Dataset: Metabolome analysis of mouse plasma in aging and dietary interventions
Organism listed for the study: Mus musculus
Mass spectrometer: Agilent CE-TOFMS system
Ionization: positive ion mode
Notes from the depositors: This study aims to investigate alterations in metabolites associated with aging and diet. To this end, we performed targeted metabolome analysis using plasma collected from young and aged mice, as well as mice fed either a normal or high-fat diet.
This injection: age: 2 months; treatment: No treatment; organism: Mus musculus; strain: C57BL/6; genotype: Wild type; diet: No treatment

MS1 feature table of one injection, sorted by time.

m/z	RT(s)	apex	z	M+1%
134.039	2714	2.7e3	-	-
153.031	2715	7.5e3	-	-
162.991	2715	4.7e3	-	-
68.017	2717	4.0e3	-	-
65.968	2718	9.4e3	-	-
66.446	2718	5.7e3	-	-
67.380	2718	2.6e3	-	-
425.213	2719	6.8e3	-	-
153.035	2720	6.9e3	-	-
66.029	2720	8.7e3	-	-
116.991	2722	6.3e3	-	-
162.996	2722	4.6e3	-	-
66.907	2723	3.3e3	-	-
165.014	2723	2.7e3	-	-
84.959	2724	2.7e3	-	-
83.149	2724	2.7e3	-	-
67.337	2724	2.6e3	-	-
425.220	2726	6.3e3	-	-
66.540	2726	5.3e3	-	-
64.016	2726	3.4e3	-	-
107.069	2726	4.0e3	-	-
66.409	2727	5.9e3	-	-
66.888	2727	3.4e3	-	-
135.024	2729	3.3e3	-	-
66.747	2730	4.0e3	-	-
66.860	2730	3.7e3	-	-
55.037	2732	1.1e4	-	-
66.380	2732	6.2e3	-	-
66.611	2732	4.6e3	-	-
84.962	2732	2.8e3	-	-
162.995	2732	3.6e3	-	-
67.238	2732	2.9e3	-	-
66.230	2733	9.4e3	-	-
97.203	2733	2.6e3	-	-
66.681	2734	4.2e3	-	-
116.986	2736	4.6e3	-	-
117.007	2737	2.8e3	-	-
203.078	2738	2.8e3	-	-
69.059	2739	6.8e3	-	-
66.743	2739	3.9e3	-	-
